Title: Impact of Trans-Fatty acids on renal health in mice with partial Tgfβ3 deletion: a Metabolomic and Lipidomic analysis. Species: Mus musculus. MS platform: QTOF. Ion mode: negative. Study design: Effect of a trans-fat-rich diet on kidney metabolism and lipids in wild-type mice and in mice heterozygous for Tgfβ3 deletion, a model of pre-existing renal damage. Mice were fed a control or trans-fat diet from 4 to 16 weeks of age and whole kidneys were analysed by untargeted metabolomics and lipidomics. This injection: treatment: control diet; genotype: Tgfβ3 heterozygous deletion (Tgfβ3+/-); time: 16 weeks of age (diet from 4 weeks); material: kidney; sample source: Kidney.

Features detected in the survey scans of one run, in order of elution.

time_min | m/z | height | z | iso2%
28.49 | 236.928 | 1.4e3 | - | -
28.49 | 1049.934 | 1.2e3 | - | -
28.49 | 305.915 | 1.1e3 | - | -
28.49 | 276.899 | 1.1e3 | - | -
28.50 | 188.941 | 1.9e3 | - | -
28.54 | 148.917 | 1.3e3 | - | -
28.54 | 233.945 | 1.1e3 | - | -
28.55 | 184.921 | 1.1e3 | - | -
28.55 | 404.855 | 1.0e3 | - | -
28.55 | 390.876 | 9.6e2 | - | -
28.57 | 344.979 | 1.2e3 | - | -
28.57 | 56.964 | 1.1e3 | - | -
28.60 | 398.882 | 1.1e3 | - | -
28.60 | 776.959 | 1.0e3 | - | -
28.60 | 826.955 | 9.3e2 | - | -
28.64 | 166.923 | 1.1e3 | - | -
28.65 | 138.907 | 2.5e3 | - | -
28.65 | 592.835 | 1.3e3 | - | -
28.65 | 305.876 | 1.2e3 | - | -
28.67 | 246.936 | 1.0e3 | - | -
28.67 | 162.933 | 1.0e3 | - | -
28.67 | 297.827 | 9.9e2 | - | -
28.67 | 378.981 | 9.9e2 | - | -
28.67 | 191.001 | 9.4e2 | - | -
28.68 | 207.920 | 1.8e3 | - | -
28.68 | 225.897 | 1.3e3 | - | -
28.68 | 88.933 | 1.0e3 | - | -
28.70 | 116.986 | 1.5e3 | - | -
28.70 | 624.797 | 9.6e2 | - | -
28.72 | 151.893 | 1.1e3 | - | -
28.72 | 458.863 | 1.0e3 | - | -
28.72 | 195.947 | 9.6e2 | - | -
28.73 | 267.934 | 1.1e3 | - | -
28.73 | 269.130 | 1.0e3 | - | -
28.73 | 344.864 | 9.7e2 | - | -
28.75 | 321.894 | 1.2e3 | - | -
28.75 | 666.826 | 9.5e2 | - | -
28.77 | 57.951 | 2.9e3 | - | -
28.77 | 278.908 | 1.1e3 | - | -
28.77 | 295.986 | 1.1e3 | - | -
28.77 | 233.929 | 1.0e3 | - | -
28.77 | 589.763 | 9.3e2 | - | -
28.78 | 404.857 | 1.1e3 | - | -
28.80 | 113.942 | 1.1e3 | - | -
28.82 | 239.948 | 1.1e3 | - | -
28.83 | 263.866 | 3.1e3 | - | -
28.83 | 542.823 | 1.0e3 | - | -
28.85 | 303.882 | 1.5e3 | - | -
28.85 | 660.820 | 1.1e3 | - | -
28.87 | 754.076 | 1.3e3 | 1 | -
28.88 | 219.951 | 1.8e3 | - | -
28.88 | 874.941 | 1.0e3 | - | -
28.90 | 406.861 | 3.4e3 | - | -
28.90 | 188.947 | 2.0e3 | - | -
28.92 | 148.950 | 1.4e3 | - | -
28.92 | 233.942 | 1.4e3 | - | -
28.92 | 84.940 | 9.4e2 | - | -
28.93 | 250.983 | 1.2e3 | - | -
28.93 | 172.908 | 1.0e3 | - | -
28.93 | 255.938 | 9.8e2 | - | -
28.95 | 666.836 | 1.1e3 | - | -
28.95 | 205.985 | 1.0e3 | - | -
28.97 | 204.891 | 9.7e2 | - | -
28.98 | 478.823 | 1.0e3 | - | -
28.98 | 250.145 | 1.0e3 | - | -
28.98 | 724.952 | 1.0e3 | - | -
29.02 | 191.001 | 1.0e3 | - | -
29.03 | 219.966 | 1.8e3 | - | -
29.03 | 482.814 | 1.7e3 | - | -
29.03 | 762.955 | 1.0e3 | - | -
29.05 | 608.806 | 1.2e3 | - | -
29.05 | 225.026 | 1.1e3 | - | -
29.05 | 144.870 | 1.0e3 | - | -
29.07 | 248.937 | 9.6e2 | - | -
29.07 | 473.282 | 9.4e2 | - | -
29.08 | 412.999 | 1.1e3 | - | -
29.08 | 181.992 | 9.8e2 | - | -
29.10 | 336.865 | 2.6e3 | - | -
29.10 | 160.976 | 2.0e3 | - | -
29.10 | 215.866 | 1.5e3 | - | -
29.10 | 367.903 | 9.5e2 | - | -
29.10 | 602.795 | 9.4e2 | - | -
29.12 | 190.887 | 1.1e3 | - | -
29.12 | 398.883 | 1.0e3 | - | -
29.13 | 84.939 | 1.1e3 | - | -
29.13 | 257.920 | 1.0e3 | - | -
29.15 | 305.863 | 1.9e3 | - | -
29.15 | 303.861 | 1.4e3 | - | -
29.15 | 164.837 | 1.0e3 | - | -
29.17 | 321.894 | 1.2e3 | - | -
29.18 | 178.911 | 1.1e3 | - | -
29.18 | 266.151 | 9.4e2 | - | -
29.20 | 233.945 | 1.2e3 | - | -
29.20 | 411.881 | 1.0e3 | - | -
29.22 | 371.900 | 9.9e2 | - | -
29.22 | 392.883 | 9.4e2 | - | -
29.23 | 236.947 | 1.0e3 | - | -
29.23 | 732.047 | 9.7e2 | - | -
29.25 | 511.822 | 1.2e3 | - | -
29.28 | 166.866 | 1.1e3 | - | -
